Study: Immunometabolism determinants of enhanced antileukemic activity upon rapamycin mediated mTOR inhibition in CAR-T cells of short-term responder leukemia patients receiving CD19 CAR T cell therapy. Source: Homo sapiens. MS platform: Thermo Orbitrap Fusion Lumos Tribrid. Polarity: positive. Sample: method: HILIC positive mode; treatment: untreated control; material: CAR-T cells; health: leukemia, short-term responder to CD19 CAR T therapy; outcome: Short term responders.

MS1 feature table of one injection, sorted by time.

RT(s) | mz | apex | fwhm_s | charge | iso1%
527 | 660.0637 | 1.5e5 | 10 | - | -
527 | 605.0633 | 1.5e5 | 11 | - | -
527 | 420.5507 | 1.2e5 | 8 | - | -
528 | 285.0472 | 8.9e5 | 11 | - | -
528 | 181.0377 | 4.3e5 | 11 | - | -
528 | 336.0533 | 3.4e5 | 11 | - | -
528 | 554.0568 | 3.1e5 | 12 | - | -
528 | 444.0567 | 2.5e5 | 11 | - | -
528 | 122.9803 | 2.4e5 | 6 | - | -
528 | 391.0535 | 2.3e5 | 11 | - | -
528 | 393.0505 | 2.2e5 | 11 | - | -
528 | 366.5488 | 1.9e5 | 11 | - | -
528 | 289.0413 | 1.9e5 | 11 | - | -
528 | 555.0553 | 1.8e5 | 11 | - | -
528 | 550.0630 | 1.6e5 | 14 | - | -
528 | 417.5553 | 1.3e5 | 12 | - | -
528 | 311.5488 | 1.2e5 | 8 | - | -
528 | 721.0545 | 1.6e5 | 10 | - | -
528 | 445.0552 | 1.4e5 | 14 | - | -
529 | 144.9880 | 2.4e5 | 13 | - | -
529 | 144.9740 | 1.4e5 | 4 | - | -
530 | 75.0997 | 2.1e5 | 4 | - | -
530 | 121.9661 | 9.2e5 | 9 | 1 | 4
530 | 103.9553 | 8.3e5 | 11 | 1 | 2
530 | 120.9821 | 5.9e5 | 9 | - | -
530 | 122.9803 | 3.2e5 | 14 | - | -
531 | 106.0862 | 1.1e6 | 4 | 1 | 4
531 | 111.0553 | 6.7e5 | 4 | 1 | 5
531 | 152.0706 | 5.3e5 | 4 | 1 | 6
531 | 170.1288 | 4.2e5 | 23 | - | -
531 | 156.1131 | 2.3e5 | 4 | - | -
531 | 145.9792 | 2.1e5 | 16 | - | -
531 | 101.0709 | 2.0e5 | 4 | - | -
531 | 73.0760 | 1.9e5 | 4 | - | -
531 | 120.1019 | 1.4e5 | 13 | - | -
531 | 158.1539 | 7.5e5 | 5 | 1 | 9
531 | 124.0869 | 6.2e5 | 5 | - | -
531 | 125.1073 | 5.5e5 | 4 | - | -
531 | 129.1022 | 3.6e5 | 18 | 1 | 7
531 | 92.0369 | 2.1e5 | 5 | - | -
531 | 663.4535 | 2.0e5 | 23 | 1 | 45
532 | 95.0603 | 2.7e5 | 4 | - | -
533 | 89.0345 | 1.5e5 | 5 | - | -
534 | 83.0603 | 1.4e6 | 4 | - | -
534 | 125.1073 | 4.5e5 | 7 | - | -
534 | 121.9661 | 8.3e5 | 5 | - | -
534 | 118.0862 | 4.1e5 | 4 | - | -
534 | 274.0857 | 1.4e5 | 12 | - | -
535 | 117.1135 | 6.0e5 | 5 | - | -
535 | 123.9643 | 3.2e5 | 4 | - | -
536 | 86.0963 | 2.9e5 | 2 | - | -
536 | 104.1070 | 4.5e5 | 7 | - | -
536 | 89.0345 | 2.7e5 | 3 | - | -
538 | 100.1120 | 3.5e5 | 3 | - | -
539 | 92.0369 | 2.3e5 | 9 | - | -
539 | 235.2381 | 9.0e5 | 5 | 1 | 11
539 | 156.9840 | 4.1e5 | 18 | 1 | 6
539 | 122.0964 | 3.0e5 | 64 | - | -
539 | 123.9643 | 2.7e5 | 5 | - | -
539 | 134.1176 | 1.9e5 | 5 | - | -
540 | 119.1259 | 1.2e6 | 4 | 1 | 4
540 | 121.9661 | 6.4e5 | 6 | - | -
540 | 100.1121 | 3.8e5 | 13 | 1 | 7
541 | 81.0447 | 6.3e5 | 2 | - | -
542 | 106.0862 | 4.6e5 | 10 | - | -
542 | 251.0697 | 4.3e5 | 8 | 1 | 11
542 | 97.0760 | 2.1e5 | 24 | - | -
542 | 102.1277 | 1.3e6 | 21 | - | -
542 | 125.1073 | 5.4e5 | 15 | - | -
542 | 104.1070 | 3.9e5 | 4 | 1 | 7
542 | 112.0505 | 1.8e5 | 4 | - | -
542 | 232.0752 | 1.7e5 | 6 | - | -
543 | 89.0345 | 4.9e5 | 8 | - | -
543 | 130.1590 | 3.5e5 | 17 | - | -
543 | 206.1400 | 1.8e5 | 10 | - | -
543 | 122.0811 | 1.7e5 | 25 | - | -
543 | 117.1135 | 7.5e5 | 6 | - | -
543 | 362.0889 | 2.1e5 | 4 | 1 | 22
544 | 208.1162 | 1.1e6 | 5 | 1 | 9
544 | 246.1701 | 8.0e5 | 6 | 1 | 13
544 | 225.1599 | 1.2e5 | 33 | - | -
544 | 123.9643 | 2.3e5 | 6 | - | -
546 | 125.0709 | 3.8e5 | 9 | - | -
546 | 261.0779 | 2.9e5 | 54 | - | -
546 | 262.0857 | 5.6e5 | 55 | - | -
547 | 153.0902 | 4.9e5 | 37 | - | -
547 | 155.0872 | 1.8e5 | 31 | - | -
548 | 92.0368 | 2.6e5 | 9 | - | -
549 | 119.1259 | 7.0e5 | 7 | - | -
549 | 125.0709 | 4.7e5 | 3 | 1 | 9
549 | 89.0345 | 4.5e5 | 4 | - | -
549 | 130.1590 | 3.4e5 | 8 | - | -
550 | 89.0345 | 4.9e5 | 2 | - | -
551 | 121.9661 | 4.5e5 | 9 | - | -
551 | 202.2165 | 2.7e5 | 60 | - | -
551 | 152.0473 | 1.7e5 | 56 | - | -
551 | 144.9890 | 1.2e5 | 8 | - | -
552 | 95.0603 | 2.6e5 | 3 | 1 | 8
552 | 234.1966 | 1.7e5 | 29 | 1 | 20
552 | 392.2463 | 1.5e5 | 46 | - | -
